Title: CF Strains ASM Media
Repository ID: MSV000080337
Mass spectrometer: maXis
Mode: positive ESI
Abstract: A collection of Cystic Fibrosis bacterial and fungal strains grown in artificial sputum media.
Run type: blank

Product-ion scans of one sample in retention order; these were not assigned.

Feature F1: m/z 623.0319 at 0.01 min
226.984 (10) / 270.004 (10) / 286.940 (13) / 289.943 (8) / 290.002 (11) / 290.927 (7)
291.942 (15) / 292.923 (24) / 329.961 (17) / 331.966 (11) / 332.937 (9) / 351.957 (13)
352.944 (7) / 354.957 (12) / 393.966 (27) / 413.974 (9) / 415.966 (30) / 433.213 (11)
444.377 (11) / 455.987 (17) / 475.997 (18) / 477.991 (38) / 478.039 (10) / 494.011 (8)
496.025 (10) / 516.158 (10) / 520.010 (9) / 537.510 (10) / 540.004 (100) / 540.117 (10)
541.011 (10) / 557.712 (10) / 558.019 (19) / 559.021 (10) / 602.031 (10) / 623.032 (73)

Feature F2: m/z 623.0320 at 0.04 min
185.951 (12) / 247.934 (17) / 254.921 (16) / 285.952 (14) / 289.940 (20) / 290.988 (18)
331.953 (17) / 333.957 (13) / 352.942 (26) / 355.023 (15) / 393.972 (53) / 395.967 (15)
398.964 (13) / 411.986 (23) / 413.964 (13) / 415.980 (16) / 453.080 (17) / 455.988 (45)
456.984 (12) / 457.988 (10) / 475.995 (21) / 477.416 (13) / 477.737 (15) / 477.989 (49)
540.006 (93) / 540.134 (11) / 541.002 (14) / 541.999 (12) / 558.019 (17) / 623.030 (100)

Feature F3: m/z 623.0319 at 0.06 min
207.951 (20) / 267.940 (18) / 309.945 (15) / 311.942 (13) / 331.952 (20) / 333.944 (29)
351.958 (26) / 352.037 (22) / 373.957 (29) / 393.972 (40) / 413.971 (13) / 414.963 (19)
415.973 (72) / 416.948 (27) / 455.985 (25) / 477.985 (45) / 540.006 (100) / 541.012 (34)
558.010 (36) / 559.018 (14) / 623.028 (87)

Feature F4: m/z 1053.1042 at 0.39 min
132.105 (19) / 204.088 (5) / 220.035 (5) / 790.994 (5) / 921.927 (5) / 922.008 (100)
923.012 (20) / 924.010 (7)

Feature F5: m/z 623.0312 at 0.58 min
309.946 (13) / 311.952 (18) / 316.965 (16) / 329.955 (16) / 331.955 (9) / 351.961 (15)
371.961 (13) / 393.965 (22) / 400.850 (14) / 413.971 (25) / 414.963 (11) / 415.975 (20)
434.120 (14) / 455.992 (31) / 456.981 (10) / 475.994 (34) / 477.990 (27) / 478.996 (17)
540.004 (100) / 541.001 (10) / 541.088 (15) / 558.013 (29) / 620.639 (10) / 623.028 (86)

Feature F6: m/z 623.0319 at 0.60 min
142.018 (11) / 179.088 (11) / 247.949 (12) / 248.919 (7) / 267.945 (10) / 274.936 (13)
289.944 (23) / 291.937 (11) / 309.947 (15) / 331.949 (16) / 332.032 (12) / 351.959 (12)
393.963 (14) / 394.965 (11) / 415.978 (13) / 429.831 (11) / 455.983 (21) / 457.974 (23)
476.001 (29) / 476.991 (11) / 477.991 (40) / 484.002 (12) / 534.611 (11) / 540.006 (100)
541.002 (11) / 623.033 (64)

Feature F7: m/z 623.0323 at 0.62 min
210.046 (15) / 227.922 (19) / 274.931 (16) / 280.918 (18) / 287.946 (14) / 289.938 (18)
290.926 (16) / 292.924 (19) / 309.951 (22) / 331.959 (24) / 332.076 (30) / 349.958 (24)
351.949 (14) / 352.931 (24) / 354.939 (17) / 391.099 (16) / 393.988 (20) / 394.969 (14)
403.137 (18) / 413.975 (34) / 415.973 (11) / 416.954 (12) / 455.993 (45) / 475.999 (21)
477.989 (72) / 478.967 (12) / 519.990 (11) / 540.006 (70) / 541.007 (16) / 558.018 (37)
558.153 (21) / 559.032 (16) / 560.038 (18) / 602.026 (12) / 621.504 (17) / 623.028 (100)

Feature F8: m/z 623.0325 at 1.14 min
125.992 (16) / 165.988 (15) / 168.064 (16) / 208.006 (18) / 227.919 (17) / 247.941 (15)
290.923 (14) / 291.999 (17) / 292.926 (17) / 311.973 (17) / 327.678 (19) / 331.954 (21)
336.940 (15) / 349.966 (24) / 353.953 (19) / 382.008 (14) / 395.964 (17) / 413.977 (23)
415.977 (33) / 455.994 (15) / 457.980 (17) / 476.005 (18) / 477.988 (50) / 478.030 (28)
478.994 (37) / 488.884 (17) / 493.029 (15) / 537.994 (18) / 540.003 (97) / 540.998 (19)
541.031 (25) / 558.012 (28) / 583.897 (19) / 612.610 (16) / 613.452 (16) / 623.031 (100)

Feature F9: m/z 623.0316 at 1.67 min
76.897 (19) / 125.993 (19) / 167.953 (16) / 186.962 (16) / 186.986 (16) / 248.917 (15)
248.989 (16) / 268.988 (16) / 269.934 (17) / 290.934 (22) / 291.938 (26) / 308.933 (17)
310.945 (15) / 311.937 (27) / 318.077 (17) / 324.952 (19) / 331.946 (35) / 351.957 (15)
364.027 (15) / 373.962 (17) / 393.968 (30) / 413.983 (17) / 415.975 (32) / 433.027 (22)
433.985 (17) / 455.989 (31) / 456.977 (19) / 475.993 (28) / 477.993 (73) / 478.996 (15)
495.013 (16) / 540.009 (100) / 542.008 (16) / 543.638 (16) / 558.011 (54) / 623.033 (97)

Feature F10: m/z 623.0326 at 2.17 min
248.921 (12) / 270.001 (13) / 270.970 (13) / 274.929 (12) / 289.946 (24) / 291.976 (13)
293.929 (14) / 329.961 (16) / 331.951 (16) / 336.945 (11) / 351.956 (25) / 353.951 (20)
367.876 (12) / 373.970 (11) / 377.017 (12) / 378.153 (11) / 391.654 (11) / 393.971 (14)
395.965 (14) / 413.980 (16) / 414.961 (11) / 415.976 (30) / 448.072 (12) / 455.990 (23)
456.994 (12) / 458.079 (15) / 477.986 (24) / 478.964 (12) / 531.201 (11) / 540.007 (64)
541.011 (16) / 541.081 (12) / 558.016 (38) / 603.054 (11) / 610.787 (11) / 623.030 (100)

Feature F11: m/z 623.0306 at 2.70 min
168.969 (16) / 225.086 (16) / 225.975 (16) / 227.994 (16) / 229.021 (18) / 248.977 (17)
269.939 (16) / 289.940 (18) / 290.922 (17) / 309.963 (16) / 326.934 (20) / 327.218 (17)
329.953 (18) / 331.010 (17) / 331.037 (16) / 352.025 (23) / 356.958 (16) / 393.965 (44)
394.010 (16) / 412.000 (20) / 413.979 (28) / 414.960 (19) / 415.975 (21) / 455.996 (32)
475.986 (36) / 477.994 (36) / 478.993 (17) / 511.791 (17) / 517.980 (17) / 540.009 (100)
540.103 (20) / 541.025 (19) / 544.932 (21) / 558.018 (63) / 559.010 (19) / 623.031 (94)

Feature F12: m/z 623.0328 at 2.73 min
80.945 (18) / 186.967 (19) / 229.949 (21) / 245.937 (19) / 265.244 (22) / 278.925 (19)
287.947 (27) / 289.947 (19) / 290.928 (21) / 291.931 (28) / 296.802 (19) / 308.947 (18)
311.970 (23) / 331.952 (51) / 346.013 (25) / 351.961 (42) / 353.227 (20) / 393.970 (53)
413.983 (33) / 415.978 (31) / 432.887 (23) / 436.978 (19) / 455.988 (48) / 465.692 (24)
470.233 (22) / 475.994 (41) / 477.986 (36) / 478.992 (32) / 488.160 (22) / 494.032 (18)
525.239 (18) / 540.007 (98) / 541.013 (35) / 558.011 (47) / 559.996 (19) / 623.029 (100)

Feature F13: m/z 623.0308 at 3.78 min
89.992 (15) / 146.911 (15) / 191.958 (13) / 195.083 (15) / 196.861 (11) / 196.959 (12)
204.967 (11) / 207.954 (16) / 208.965 (15) / 224.981 (16) / 229.910 (13) / 269.934 (12)
289.947 (12) / 291.942 (12) / 333.944 (21) / 334.929 (15) / 351.958 (17) / 391.988 (12)
393.339 (13) / 393.973 (13) / 400.030 (17) / 413.981 (46) / 415.973 (17) / 436.214 (13)
439.037 (12) / 455.993 (34) / 476.003 (12) / 476.980 (12) / 477.988 (13) / 509.339 (16)
513.749 (13) / 518.998 (12) / 540.008 (100) / 558.018 (37) / 600.567 (12) / 623.026 (90)

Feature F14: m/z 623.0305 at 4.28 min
136.098 (20) / 164.963 (13) / 212.978 (15) / 222.967 (14) / 248.006 (16) / 248.974 (13)
254.021 (14) / 262.885 (13) / 268.980 (13) / 269.012 (14) / 275.032 (13) / 278.146 (15)
289.943 (16) / 290.920 (13) / 291.019 (17) / 300.846 (16) / 328.186 (12) / 329.981 (16)
334.681 (13) / 367.856 (14) / 371.966 (14) / 393.970 (14) / 413.979 (21) / 415.976 (26)
455.986 (33) / 456.068 (13) / 457.992 (14) / 477.993 (54) / 491.173 (14) / 495.017 (13)
496.003 (22) / 540.004 (100) / 541.039 (15) / 558.018 (38) / 611.941 (16) / 623.031 (78)

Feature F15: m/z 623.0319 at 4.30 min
98.982 (10) / 125.991 (12) / 156.991 (9) / 169.135 (9) / 226.080 (11) / 229.124 (9)
245.941 (19) / 246.924 (12) / 252.926 (11) / 289.943 (15) / 296.887 (9) / 317.167 (9)
346.908 (13) / 352.947 (9) / 352.988 (10) / 353.975 (9) / 367.971 (9) / 377.137 (10)
408.447 (10) / 413.969 (12) / 415.979 (14) / 416.958 (10) / 434.965 (9) / 454.732 (10)
455.984 (29) / 456.820 (13) / 457.968 (16) / 458.004 (11) / 475.984 (20) / 477.986 (47)
540.007 (100) / 541.012 (28) / 558.017 (22) / 559.008 (12) / 616.247 (9) / 623.033 (95)

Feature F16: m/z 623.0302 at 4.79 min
84.081 (12) / 105.987 (10) / 167.997 (14) / 255.925 (13) / 267.944 (12) / 285.995 (11)
287.943 (11) / 289.943 (12) / 290.927 (20) / 292.921 (10) / 309.209 (10) / 310.998 (12)
311.942 (16) / 330.946 (14) / 333.946 (11) / 335.391 (11) / 345.207 (13) / 351.960 (11)
353.954 (17) / 380.790 (11) / 394.026 (13) / 413.979 (24) / 415.967 (19) / 435.979 (11)
455.997 (12) / 466.868 (13) / 475.992 (15) / 477.988 (37) / 496.002 (10) / 539.175 (14)
540.004 (81) / 540.089 (10) / 541.006 (19) / 558.022 (29) / 567.874 (11) / 623.032 (100)

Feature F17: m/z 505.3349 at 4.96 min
96.921 (10) / 149.025 (9) / 188.957 (10) / 224.993 (8) / 233.152 (9) / 235.120 (11)
244.985 (9) / 254.880 (11) / 263.131 (10) / 266.097 (10) / 284.863 (12) / 293.176 (11)
297.988 (12) / 298.901 (9) / 300.912 (10) / 309.136 (10) / 321.205 (10) / 332.228 (10)
340.958 (8) / 347.820 (10) / 350.174 (12) / 355.076 (7) / 367.140 (9) / 368.852 (8)
368.986 (16) / 399.252 (9) / 403.018 (9) / 412.806 (10) / 412.899 (8) / 412.939 (9)
417.187 (9) / 420.837 (11) / 434.207 (8) / 462.134 (8) / 503.323 (8) / 505.335 (100)

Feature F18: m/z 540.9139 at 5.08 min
151.990 (4) / 153.000 (34) / 154.081 (5) / 155.114 (4) / 182.075 (8) / 200.953 (21)
202.953 (21) / 203.953 (8) / 209.061 (7) / 210.067 (57) / 211.070 (6) / 213.953 (4)
226.063 (7) / 249.972 (5) / 251.011 (4) / 272.115 (6) / 299.146 (5) / 345.802 (5)
352.947 (63) / 353.954 (16) / 354.946 (67) / 355.946 (10) / 377.767 (4) / 379.033 (100)
379.087 (4) / 380.036 (26) / 381.033 (83) / 382.038 (39) / 442.930 (8) / 444.927 (13)
459.991 (5) / 460.950 (5) / 461.993 (5) / 481.337 (4) / 538.917 (27) / 540.912 (50)

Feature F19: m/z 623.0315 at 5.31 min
142.920 (17) / 225.990 (18) / 247.927 (20) / 261.209 (19) / 289.938 (18) / 306.865 (19)
311.121 (22) / 312.961 (17) / 329.957 (19) / 331.953 (24) / 332.924 (20) / 353.966 (19)
372.956 (19) / 375.213 (18) / 391.984 (20) / 393.968 (20) / 395.979 (17) / 415.949 (17)
416.973 (17) / 420.829 (19) / 430.029 (19) / 448.270 (18) / 455.985 (25) / 457.978 (21)
475.991 (54) / 477.987 (65) / 478.978 (18) / 494.995 (20) / 510.492 (24) / 511.858 (18)
520.022 (17) / 540.009 (74) / 541.018 (21) / 558.023 (60) / 560.057 (17) / 623.031 (100)

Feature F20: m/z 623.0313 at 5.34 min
123.993 (24) / 164.940 (13) / 168.001 (17) / 206.967 (14) / 208.132 (16) / 229.919 (13)
233.116 (14) / 245.938 (17) / 245.994 (15) / 252.809 (14) / 253.986 (13) / 266.943 (13)
290.925 (22) / 296.970 (14) / 309.947 (15) / 312.007 (14) / 331.957 (18) / 354.940 (15)
386.111 (14) / 393.968 (30) / 403.309 (14) / 415.971 (17) / 416.984 (26) / 452.002 (15)
455.984 (20) / 457.975 (13) / 475.992 (25) / 477.987 (63) / 478.989 (15) / 495.994 (14)
525.298 (13) / 540.007 (100) / 541.010 (27) / 558.018 (27) / 560.012 (13) / 623.031 (73)

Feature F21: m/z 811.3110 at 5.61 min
65.070 (3) / 147.061 (3) / 208.141 (5) / 211.099 (4) / 229.013 (4) / 252.067 (3)
301.153 (3) / 332.870 (2) / 357.796 (3) / 404.876 (4) / 405.752 (2) / 409.159 (14)
409.227 (2) / 409.353 (4) / 409.899 (2) / 410.088 (4) / 410.167 (6) / 411.176 (4)
412.713 (3) / 425.137 (100) / 426.016 (2) / 426.140 (22) / 427.134 (4) / 428.150 (5)
428.877 (3) / 461.088 (2) / 465.121 (4) / 515.034 (3) / 575.508 (3) / 659.074 (4)
674.189 (2) / 684.983 (2) / 701.080 (2) / 718.253 (3) / 720.956 (3) / 809.648 (2)

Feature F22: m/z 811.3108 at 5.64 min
184.073 (2) / 210.110 (2) / 228.979 (2) / 287.762 (3) / 297.168 (3) / 326.226 (2)
339.290 (2) / 347.664 (2) / 365.124 (3) / 368.196 (2) / 389.238 (4) / 390.848 (2)
393.189 (2) / 405.848 (2) / 409.162 (6) / 409.243 (3) / 410.160 (10) / 425.136 (100)
425.240 (3) / 426.139 (25) / 427.135 (13) / 428.142 (3) / 430.017 (2) / 430.734 (2)
469.112 (2) / 478.549 (2) / 566.326 (2) / 721.607 (2) / 771.067 (2)

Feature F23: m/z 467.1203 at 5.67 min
119.048 (7) / 149.010 (6) / 170.116 (12) / 184.067 (8) / 207.150 (11) / 227.094 (12)
282.108 (6) / 287.961 (13) / 313.073 (6) / 314.316 (9) / 314.983 (6) / 322.253 (7)
337.071 (15) / 344.108 (9) / 349.171 (9) / 409.162 (100) / 410.166 (15) / 411.171 (14)
412.051 (5)

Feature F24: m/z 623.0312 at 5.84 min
82.946 (17) / 106.048 (13) / 125.989 (14) / 137.059 (14) / 186.012 (12) / 207.960 (14)
209.163 (13) / 227.973 (11) / 269.945 (11) / 282.280 (12) / 282.325 (13) / 301.957 (11)
307.032 (11) / 307.116 (15) / 315.759 (14) / 327.966 (12) / 344.384 (12) / 351.957 (18)
370.783 (19) / 373.970 (11) / 393.971 (25) / 413.975 (11) / 417.033 (15) / 422.690 (14)
441.031 (12) / 455.987 (27) / 457.981 (14) / 475.994 (12) / 477.990 (43) / 531.063 (15)
534.904 (11) / 540.005 (57) / 541.006 (30) / 550.146 (12) / 604.406 (12) / 623.030 (100)

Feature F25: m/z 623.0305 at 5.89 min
186.962 (14) / 204.973 (20) / 249.894 (17) / 256.868 (22) / 269.942 (22) / 275.942 (17)
282.279 (14) / 310.018 (15) / 311.040 (17) / 322.864 (18) / 329.957 (16) / 331.974 (17)
333.955 (18) / 351.172 (17) / 385.822 (19) / 393.979 (32) / 394.969 (17) / 395.962 (23)
413.976 (18) / 415.971 (15) / 437.190 (23) / 455.988 (41) / 457.992 (27) / 463.340 (16)
472.412 (15) / 475.992 (28) / 477.991 (22) / 487.251 (16) / 508.084 (18) / 540.004 (70)
540.071 (18) / 541.013 (19) / 542.046 (15) / 585.301 (16) / 605.380 (15) / 623.032 (100)

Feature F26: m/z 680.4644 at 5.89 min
90.092 (24) / 140.955 (31) / 184.086 (28) / 234.012 (33) / 243.143 (49) / 293.217 (27)
350.241 (38) / 356.024 (23) / 365.090 (31) / 374.728 (28) / 398.934 (33) / 400.834 (22)
401.029 (21) / 411.164 (22) / 421.821 (25) / 431.754 (24) / 432.775 (26) / 443.087 (38)
500.304 (27) / 509.034 (27) / 527.013 (40) / 540.007 (35) / 546.874 (22) / 548.055 (27)
566.166 (25) / 586.287 (20) / 588.995 (25) / 591.313 (23) / 597.031 (22) / 603.015 (44)
622.000 (24) / 645.276 (25) / 647.278 (34) / 677.424 (28) / 677.682 (27) / 680.465 (100)

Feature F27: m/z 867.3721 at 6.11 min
119.091 (6) / 180.909 (4) / 226.974 (4) / 255.061 (5) / 257.170 (6) / 274.122 (5)
288.801 (5) / 288.876 (4) / 324.741 (4) / 344.960 (6) / 365.390 (4) / 374.024 (4)
394.306 (5) / 410.792 (5) / 417.207 (5) / 437.194 (7) / 438.193 (12) / 440.655 (5)
449.015 (4) / 453.106 (6) / 453.166 (100) / 454.169 (58) / 454.266 (5) / 455.071 (4)
455.168 (6) / 457.185 (5) / 457.895 (4) / 474.687 (5) / 531.077 (5) / 580.990 (4)
678.971 (5) / 701.121 (5) / 783.125 (4) / 793.103 (5) / 796.617 (4) / 828.443 (4)

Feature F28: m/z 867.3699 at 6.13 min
81.072 (4) / 265.253 (4) / 312.096 (3) / 324.226 (4) / 333.185 (3) / 336.944 (3)
359.200 (3) / 364.801 (3) / 398.767 (3) / 400.138 (4) / 418.906 (3) / 432.800 (3)
437.196 (9) / 438.201 (5) / 439.204 (3) / 453.168 (100) / 454.171 (20) / 454.253 (3)
454.330 (5) / 455.170 (14) / 456.176 (2) / 456.901 (3) / 478.228 (3) / 534.601 (3)
586.027 (2) / 604.006 (3) / 605.545 (5) / 692.102 (4) / 693.149 (3) / 701.042 (3)
722.937 (2) / 735.067 (3) / 741.023 (2) / 741.294 (2) / 812.325 (3) / 833.027 (3)

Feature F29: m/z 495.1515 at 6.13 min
86.096 (12) / 124.994 (9) / 182.998 (10) / 184.073 (9) / 185.072 (10) / 197.190 (7)
203.093 (10) / 250.951 (9) / 259.893 (6) / 267.170 (10) / 303.126 (11) / 308.197 (14)
308.877 (7) / 350.866 (7) / 359.151 (7) / 380.999 (8) / 400.786 (9) / 404.951 (8)
413.040 (7) / 416.266 (6) / 433.350 (5) / 437.194 (100) / 438.147 (6) / 438.197 (15)
439.203 (17) / 440.338 (5) / 455.258 (9) / 461.185 (9) / 493.440 (10)

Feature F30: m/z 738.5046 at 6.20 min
85.028 (10) / 120.964 (12) / 171.113 (13) / 184.069 (17) / 201.075 (10) / 277.146 (9)
279.899 (11) / 289.887 (11) / 304.842 (8) / 323.260 (12) / 324.140 (15) / 328.323 (10)
357.060 (12) / 364.308 (8) / 397.910 (8) / 428.855 (11) / 433.247 (10) / 436.144 (11)
437.053 (8) / 437.193 (100) / 438.192 (23) / 439.208 (8) / 463.763 (11) / 477.719 (9)
533.031 (9) / 604.217 (8) / 608.024 (10) / 643.041 (10) / 644.025 (8) / 648.973 (9)
665.997 (9) / 677.072 (10) / 701.327 (10) / 702.917 (10) / 736.269 (10) / 738.502 (52)

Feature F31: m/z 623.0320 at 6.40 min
86.098 (19) / 102.038 (18) / 105.000 (16) / 113.061 (19) / 133.063 (16) / 142.033 (19)
163.124 (19) / 168.004 (22) / 208.967 (15) / 246.974 (19) / 248.131 (15) / 265.979 (19)
267.946 (17) / 270.923 (15) / 283.020 (15) / 292.917 (16) / 325.749 (17) / 329.963 (19)
331.945 (39) / 331.985 (15) / 350.959 (21) / 353.736 (15) / 394.013 (16) / 395.961 (24)
413.981 (16) / 455.985 (46) / 456.931 (15) / 475.996 (50) / 477.994 (38) / 504.777 (19)
519.958 (22) / 540.005 (100) / 558.014 (31) / 558.107 (16) / 602.054 (16) / 623.034 (78)

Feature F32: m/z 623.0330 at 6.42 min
105.980 (17) / 113.000 (16) / 135.114 (19) / 143.189 (14) / 206.967 (16) / 256.068 (14)
269.998 (15) / 273.932 (19) / 287.943 (15) / 289.943 (30) / 297.254 (21) / 310.932 (16)
331.954 (32) / 337.944 (19) / 367.163 (15) / 368.159 (17) / 370.228 (15) / 393.978 (26)
395.997 (23) / 406.317 (14) / 413.979 (24) / 427.309 (17) / 440.968 (14) / 455.980 (20)
456.336 (18) / 475.993 (16) / 477.985 (53) / 494.006 (17) / 540.008 (93) / 540.089 (15)
541.002 (15) / 544.019 (17) / 559.038 (16) / 568.092 (15) / 602.034 (18) / 623.032 (100)

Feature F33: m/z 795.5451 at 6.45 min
117.089 (9) / 118.093 (11) / 136.077 (7) / 175.133 (12) / 202.108 (11) / 239.081 (11)
294.140 (11) / 299.204 (7) / 308.888 (8) / 362.148 (9) / 367.151 (9) / 368.161 (8)
385.225 (8) / 399.172 (7) / 420.870 (7) / 453.195 (7) / 454.219 (8) / 473.878 (7)
479.034 (9) / 516.872 (8) / 521.183 (8) / 533.086 (9) / 538.215 (8) / 590.955 (7)
602.112 (10) / 605.541 (10) / 617.279 (7) / 705.106 (12) / 710.914 (8) / 711.327 (8)
720.897 (12) / 755.012 (8) / 759.026 (8) / 792.991 (7) / 793.221 (9) / 795.546 (100)

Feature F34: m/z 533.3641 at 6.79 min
119.085 (12) / 125.009 (11) / 142.953 (9) / 149.017 (12) / 180.979 (10) / 181.051 (5)
206.989 (6) / 233.164 (9) / 234.091 (8) / 236.956 (7) / 240.025 (5) / 241.123 (10)
256.871 (7) / 297.219 (6) / 311.215 (12) / 329.216 (8) / 333.123 (13) / 350.036 (7)
381.181 (6) / 441.231 (7) / 507.496 (7) / 530.193 (6) / 533.365 (100)

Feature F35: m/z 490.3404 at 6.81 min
86.094 (57) / 90.054 (44) / 98.988 (58) / 101.070 (30) / 107.090 (50) / 119.087 (37)
133.070 (43) / 143.953 (51) / 145.901 (48) / 146.096 (28) / 184.076 (46) / 191.003 (42)
193.119 (45) / 254.804 (26) / 269.006 (33) / 269.208 (22) / 288.920 (25) / 294.785 (28)
301.015 (36) / 316.183 (31) / 323.997 (34) / 331.214 (40) / 347.215 (49) / 361.101 (44)
363.170 (29) / 370.285 (28) / 371.154 (37) / 372.163 (40) / 374.155 (46) / 375.244 (40)
395.297 (35) / 402.156 (24) / 415.046 (37) / 421.734 (43) / 478.410 (26) / 490.343 (100)

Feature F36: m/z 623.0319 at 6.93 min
133.090 (17) / 135.061 (22) / 168.005 (17) / 177.113 (32) / 204.977 (17) / 211.131 (20)
227.988 (16) / 229.976 (16) / 233.189 (33) / 247.928 (17) / 267.941 (18) / 284.177 (15)
289.945 (19) / 300.285 (18) / 329.958 (20) / 331.971 (18) / 336.944 (16) / 351.962 (16)
376.256 (20) / 393.040 (16) / 403.134 (15) / 409.263 (18) / 413.975 (15) / 415.970 (19)
455.979 (17) / 475.992 (24) / 477.993 (38) / 496.003 (17) / 497.050 (19) / 509.290 (17)
540.007 (100) / 541.008 (21) / 558.015 (26) / 560.015 (17) / 619.370 (18) / 623.036 (86)

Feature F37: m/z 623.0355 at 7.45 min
111.998 (22) / 125.092 (26) / 125.987 (23) / 184.073 (34) / 185.072 (23) / 217.041 (31)
232.916 (28) / 264.265 (24) / 270.004 (22) / 291.005 (24) / 292.914 (25) / 300.998 (41)
302.836 (23) / 319.223 (25) / 329.966 (26) / 335.220 (32) / 347.220 (28) / 349.970 (24)
352.944 (23) / 411.990 (40) / 414.233 (25) / 425.749 (25) / 426.167 (22) / 455.991 (48)
475.995 (40) / 477.992 (51) / 481.367 (24) / 484.394 (25) / 502.173 (25) / 520.000 (23)
540.005 (64) / 541.006 (48) / 558.019 (47) / 620.478 (28) / 621.431 (24) / 623.030 (100)

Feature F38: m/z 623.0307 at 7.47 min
184.070 (31) / 184.097 (24) / 188.010 (23) / 198.135 (21) / 198.975 (23) / 219.022 (18)
234.176 (19) / 235.236 (20) / 248.982 (22) / 288.937 (20) / 289.935 (24) / 290.920 (36)
295.290 (18) / 331.955 (29) / 351.957 (19) / 353.956 (24) / 374.167 (24) / 391.977 (17)
393.967 (25) / 411.385 (22) / 413.976 (31) / 422.834 (17) / 443.707 (18) / 453.669 (19)
455.993 (17) / 462.484 (22) / 477.991 (51) / 504.854 (21) / 505.323 (28) / 510.205 (19)
540.009 (100) / 540.997 (22) / 558.016 (55) / 559.046 (25) / 559.464 (24) / 623.031 (98)

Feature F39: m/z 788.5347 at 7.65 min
87.045 (8) / 125.001 (10) / 145.089 (13) / 164.007 (11) / 184.075 (100) / 185.071 (11)
203.128 (11) / 246.134 (10) / 329.112 (8) / 340.291 (10) / 342.303 (8) / 352.279 (9)
369.296 (12) / 371.162 (9) / 399.220 (9) / 406.978 (8) / 439.334 (7) / 446.286 (8)
453.310 (10) / 455.309 (7) / 463.203 (9) / 522.346 (11) / 532.370 (14) / 549.122 (11)
601.533 (7) / 605.552 (28) / 605.590 (7) / 606.562 (14) / 687.629 (7) / 704.347 (7)
740.482 (7) / 744.497 (10) / 751.624 (8) / 786.583 (7) / 786.623 (11) / 788.529 (11)

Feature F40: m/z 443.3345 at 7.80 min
139.113 (5) / 196.869 (8) / 231.066 (8) / 233.152 (7) / 250.900 (8) / 283.265 (9)
284.265 (16) / 284.990 (10) / 285.279 (5) / 285.790 (8) / 286.022 (5) / 287.044 (4)
300.288 (8) / 309.979 (5) / 311.184 (9) / 327.096 (6) / 337.203 (8) / 338.344 (8)
340.324 (7) / 341.320 (12) / 342.333 (11) / 347.197 (6) / 357.195 (7) / 426.369 (7)
427.288 (7) / 441.412 (9) / 443.333 (100)
